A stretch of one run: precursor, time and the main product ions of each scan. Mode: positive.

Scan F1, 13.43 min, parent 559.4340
86.097(100), 515.252(48), 418.375(15)
278.177(11), 219.206(10), 448.304(8)
461.312(4)

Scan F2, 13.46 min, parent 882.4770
882.477(100), 835.942(35), 86.098(28)
828.543(24), 692.436(18), 814.982(17)
838.481(16), 512.903(16), 864.620(15)
840.939(14), 731.475(14), 813.458(13)
580.219(11), 591.270(10)

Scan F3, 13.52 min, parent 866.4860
804.548(100), 725.552(54), 820.483(54)
828.544(37), 805.556(36), 798.533(32)
778.530(23), 779.530(23), 849.469(23)
683.634(22), 361.228(22), 844.510(21)
726.548(20), 201.020(18)

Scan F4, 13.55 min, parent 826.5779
826.588(100), 184.073(64), 804.544(28)
502.325(14), 528.313(11), 805.550(10)
146.981(9), 104.107(8), 767.530(7)
504.332(7), 287.995(7), 778.524(7)
758.569(6), 125.000(6)

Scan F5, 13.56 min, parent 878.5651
804.548(100), 878.569(92), 805.555(49)
819.501(21), 725.545(20), 766.533(16)
586.835(11), 86.097(11), 732.468(11)
778.549(10), 840.499(9), 735.149(7)
621.490(7), 695.499(6)

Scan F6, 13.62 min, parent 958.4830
804.543(100), 754.533(70), 911.957(43)
890.510(41), 755.539(38), 822.518(37)
779.542(33), 890.564(31), 828.549(30)
912.486(30), 823.523(29), 796.481(27)
877.022(23), 695.500(22)

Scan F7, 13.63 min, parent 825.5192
825.527(100), 754.540(15), 757.548(14)
184.074(11), 478.333(11), 166.060(10)
502.319(10), 771.454(9), 752.569(9)
219.099(9), 648.338(8), 811.517(8)
801.982(7), 751.565(7)

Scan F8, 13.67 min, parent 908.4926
908.493(100), 478.330(12), 550.325(10)
285.998(6), 862.476(4), 754.539(4)
606.254(3), 324.987(3), 864.516(3)
614.212(3), 806.561(3), 282.034(3)
87.099(3), 552.328(3)

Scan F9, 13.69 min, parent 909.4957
591.253(100), 909.498(71), 476.189(35)
308.025(29), 551.339(29), 805.532(25)
804.534(24), 829.552(24), 607.251(19)
313.011(17), 285.993(16), 743.322(13)
592.259(13), 479.340(13)

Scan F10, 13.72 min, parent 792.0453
184.073(100), 733.472(59), 86.097(46)
651.536(31), 780.548(28), 185.079(16)
782.563(15), 781.562(11), 745.480(10)
650.552(10), 527.315(9), 758.411(9)
778.564(9), 467.249(9)

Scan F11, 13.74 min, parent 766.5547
625.520(100), 766.562(32), 626.522(22)
184.074(19), 341.303(7), 108.058(7)
118.076(5), 93.068(5), 482.333(4)
203.174(3), 339.280(3), 699.746(3)
44.049(3), 91.054(2)

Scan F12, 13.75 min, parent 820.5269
820.525(100), 761.447(34), 184.074(14)
768.499(8), 693.387(8), 502.330(7)
285.988(6), 602.255(6), 769.511(5)
162.956(5), 762.457(4), 768.692(4)
637.517(3), 774.498(3)

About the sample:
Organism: Homo sapiens
Mass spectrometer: 6545 Q-TOF LC/MS
Study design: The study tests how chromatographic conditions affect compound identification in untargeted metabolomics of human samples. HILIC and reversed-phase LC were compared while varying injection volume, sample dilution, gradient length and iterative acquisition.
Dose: 5 uL injection
Method: reversed-phase LC
Data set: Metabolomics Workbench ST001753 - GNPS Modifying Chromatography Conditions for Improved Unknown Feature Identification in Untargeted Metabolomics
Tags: GNPS
